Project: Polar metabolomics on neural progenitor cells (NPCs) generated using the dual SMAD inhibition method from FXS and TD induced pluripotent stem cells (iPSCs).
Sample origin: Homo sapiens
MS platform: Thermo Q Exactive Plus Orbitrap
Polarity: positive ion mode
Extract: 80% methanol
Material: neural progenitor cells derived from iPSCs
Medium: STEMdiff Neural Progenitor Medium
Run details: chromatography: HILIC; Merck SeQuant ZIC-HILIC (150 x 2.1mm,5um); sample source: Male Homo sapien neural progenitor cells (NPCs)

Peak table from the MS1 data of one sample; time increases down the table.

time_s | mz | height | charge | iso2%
879 | 140.071 | 4.1e4 | - | -
879 | 251.070 | 4.0e4 | - | -
879 | 243.178 | 3.5e4 | - | -
881 | 302.966 | 3.7e4 | - | -
882 | 91.030 | 3.5e4 | - | -
884 | 197.129 | 4.6e4 | - | -
884 | 274.944 | 4.0e4 | - | -
884 | 127.123 | 4.0e4 | - | -
885 | 208.170 | 3.7e4 | - | -
885 | 186.008 | 3.2e4 | - | -
886 | 83.050 | 3.5e4 | - | -
888 | 132.077 | 5.2e4 | - | -
888 | 125.060 | 4.6e4 | - | -
888 | 157.086 | 4.4e4 | - | -
888 | 202.144 | 4.0e4 | - | -
889 | 181.097 | 3.7e4 | - | -
891 | 106.087 | 5.0e4 | - | -
891 | 218.139 | 4.6e4 | - | -
891 | 158.922 | 3.9e4 | - | -
891 | 85.040 | 3.9e4 | - | -
891 | 160.181 | 3.8e4 | - | -
891 | 185.128 | 3.7e4 | - | -
891 | 170.081 | 3.6e4 | - | -
891 | 147.055 | 3.5e4 | - | -
891 | 213.112 | 3.4e4 | - | -
891 | 176.116 | 3.2e4 | - | -
892 | 156.150 | 4.6e4 | - | -
892 | 285.200 | 3.9e4 | - | -
894 | 171.102 | 4.1e4 | - | -
894 | 199.108 | 3.4e4 | - | -
894 | 151.075 | 3.4e4 | - | -
895 | 251.070 | 4.2e4 | - | -
895 | 186.222 | 3.9e4 | - | -
895 | 436.342 | 3.9e4 | - | -
895 | 111.081 | 3.8e4 | - | -
895 | 183.113 | 3.3e4 | - | -
897 | 137.025 | 3.8e4 | - | -
897 | 222.149 | 3.7e4 | - | -
897 | 178.097 | 3.5e4 | - | -
897 | 201.160 | 3.1e4 | - | -
898 | 171.138 | 3.5e4 | - | -
898 | 256.263 | 3.4e4 | - | -
899 | 186.008 | 3.9e4 | - | -
901 | 199.097 | 3.6e4 | - | -
901 | 284.295 | 3.5e4 | - | -
901 | 123.007 | 3.4e4 | - | -
902 | 181.031 | 8.0e4 | - | -
902 | 244.902 | 4.9e4 | - | -
902 | 207.138 | 4.0e4 | - | -
902 | 115.076 | 3.8e4 | - | -
902 | 313.176 | 3.7e4 | - | -
904 | 99.067 | 5.0e4 | - | -
904 | 97.085 | 4.3e4 | - | -
904 | 147.055 | 3.9e4 | - | -
904 | 228.196 | 3.7e4 | - | -
904 | 225.185 | 3.6e4 | - | -
904 | 259.963 | 3.6e4 | - | -
904 | 170.081 | 3.6e4 | - | -
904 | 221.023 | 3.5e4 | - | -
904 | 193.143 | 3.4e4 | - | -
904 | 165.102 | 3.3e4 | - | -
905 | 199.133 | 4.3e4 | - | -
905 | 275.175 | 3.9e4 | - | -
907 | 315.272 | 4.4e4 | - | -
907 | 83.050 | 4.0e4 | - | -
907 | 212.128 | 3.8e4 | - | -
907 | 124.004 | 3.4e4 | - | -
910 | 238.180 | 4.2e4 | - | -
910 | 290.269 | 3.7e4 | - | -
910 | 179.990 | 3.2e4 | - | -
911 | 167.118 | 5.7e4 | - | -
911 | 194.154 | 5.0e4 | - | -
911 | 238.167 | 4.0e4 | - | -
911 | 198.124 | 3.9e4 | - | -
911 | 212.105 | 3.6e4 | - | -
911 | 257.153 | 3.3e4 | - | -
911 | 157.086 | 3.2e4 | - | -
912 | 153.066 | 5.2e4 | - | -
912 | 142.061 | 5.0e4 | - | -
912 | 187.097 | 4.9e4 | - | -
912 | 125.096 | 4.4e4 | - | -
912 | 196.126 | 4.4e4 | - | -
912 | 150.066 | 4.2e4 | - | -
912 | 115.050 | 4.0e4 | - | -
912 | 91.030 | 3.2e4 | - | -
914 | 193.095 | 5.3e4 | - | -
914 | 78.956 | 5.2e4 | - | -
914 | 184.133 | 4.7e4 | - | -
914 | 123.117 | 4.5e4 | - | -
914 | 109.065 | 4.3e4 | - | -
914 | 204.123 | 4.0e4 | - | -
914 | 438.841 | 3.8e4 | - | -
915 | 171.157 | 4.5e4 | - | -
915 | 225.185 | 4.1e4 | - | -
915 | 311.164 | 3.9e4 | - | -
915 | 151.075 | 3.7e4 | - | -
917 | 150.103 | 5.1e4 | - | -
917 | 165.077 | 4.7e4 | - | -
918 | 256.263 | 4.4e4 | - | -
918 | 159.100 | 4.1e4 | - | -
918 | 201.112 | 3.7e4 | - | -
918 | 212.085 | 3.6e4 | - | -
920 | 195.974 | 4.0e4 | - | -
920 | 221.023 | 3.2e4 | - | -
921 | 218.139 | 4.9e4 | - | -
921 | 148.060 | 4.1e4 | - | -
921 | 183.149 | 4.1e4 | - | -
921 | 194.126 | 3.9e4 | - | -
921 | 139.112 | 3.9e4 | - | -
921 | 226.904 | 3.8e4 | - | -
923 | 137.107 | 4.5e4 | - | -
925 | 173.129 | 4.6e4 | - | -
925 | 239.106 | 4.3e4 | - | -
925 | 202.144 | 3.8e4 | - | -
925 | 252.159 | 3.2e4 | - | -
927 | 196.118 | 4.6e4 | - | -
927 | 101.035 | 4.5e4 | - | -
927 | 208.170 | 4.4e4 | - | -
927 | 202.918 | 4.1e4 | - | -
927 | 123.060 | 4.1e4 | - | -
928 | 162.076 | 5.7e4 | - | -
928 | 220.118 | 4.7e4 | - | -
928 | 82.066 | 4.6e4 | - | -
928 | 186.008 | 3.6e4 | - | -
930 | 183.138 | 4.0e4 | - | -
930 | 169.086 | 4.0e4 | - | -
930 | 196.126 | 3.9e4 | - | -
930 | 85.040 | 3.4e4 | - | -
931 | 174.001 | 4.5e4 | - | -
931 | 226.180 | 4.3e4 | - | -
931 | 163.033 | 4.0e4 | - | -
931 | 157.086 | 3.7e4 | - | -
931 | 137.025 | 3.5e4 | - | -
933 | 285.200 | 4.4e4 | - | -
933 | 88.096 | 3.9e4 | - | -
934 | 121.101 | 4.8e4 | - | -
934 | 199.108 | 4.2e4 | - | -
936 | 74.099 | 5.7e4 | - | -
936 | 257.967 | 5.6e4 | - | -
936 | 250.201 | 5.0e4 | - | -
936 | 171.157 | 4.5e4 | - | -
937 | 197.009 | 5.2e4 | - | -
938 | 179.990 | 4.3e4 | - | -
938 | 193.095 | 4.2e4 | - | -
940 | 91.095 | 3.6e4 | - | -
941 | 171.142 | 4.5e4 | - | -
941 | 123.051 | 4.4e4 | - | -
941 | 142.098 | 4.2e4 | - | -
941 | 254.175 | 3.5e4 | - | -
943 | 454.869 | 6.2e4 | - | -
943 | 173.129 | 5.2e4 | - | -
943 | 202.144 | 4.7e4 | - | -
943 | 75.094 | 4.5e4 | - | -
943 | 140.071 | 4.4e4 | - | -
943 | 195.974 | 4.3e4 | - | -
943 | 228.196 | 3.9e4 | - | -
944 | 268.212 | 8.8e4 | - | -
944 | 245.136 | 6.1e4 | - | -
944 | 133.076 | 4.5e4 | - | -
944 | 448.290 | 4.2e4 | - | -
944 | 150.103 | 3.7e4 | - | -
944 | 212.105 | 3.5e4 | - | -
946 | 151.112 | 4.2e4 | - | -
946 | 176.092 | 3.7e4 | - | -
947 | 185.154 | 4.5e4 | - | -
947 | 346.982 | 4.2e4 | - | -
949 | 157.080 | 7.1e4 | - | -
949 | 120.056 | 5.2e4 | - | -
949 | 186.008 | 3.8e4 | - | -
950 | 211.169 | 4.6e4 | - | -
950 | 222.149 | 4.5e4 | - | -
950 | 192.102 | 3.7e4 | - | -
951 | 311.945 | 6.9e4 | - | -
951 | 214.099 | 5.2e4 | - | -
951 | 313.176 | 3.7e4 | - | -
951 | 258.170 | 3.5e4 | - | -
953 | 165.071 | 4.0e4 | - | -
953 | 108.081 | 3.5e4 | - | -
953 | 186.222 | 3.3e4 | - | -
953 | 137.096 | 3.2e4 | - | -
954 | 196.126 | 4.5e4 | - | -
954 | 157.086 | 4.4e4 | - | -
954 | 123.092 | 4.1e4 | - | -
954 | 255.195 | 3.7e4 | - | -
954 | 193.143 | 3.7e4 | - | -
956 | 197.117 | 5.1e4 | - | -
956 | 202.144 | 4.2e4 | - | -
956 | 181.097 | 4.1e4 | - | -
956 | 194.126 | 3.5e4 | - | -
957 | 181.086 | 3.6e4 | - | -
959 | 218.139 | 4.4e4 | - | -
959 | 187.097 | 3.8e4 | - | -
959 | 251.070 | 3.8e4 | - | -
960 | 389.345 | 4.0e4 | - | -
962 | 204.123 | 4.5e4 | - | -
962 | 178.098 | 4.1e4 | - | -
962 | 239.201 | 3.6e4 | - | -
962 | 142.098 | 3.6e4 | - | -
962 | 170.081 | 3.6e4 | - | -
963 | 236.149 | 4.9e4 | - | -
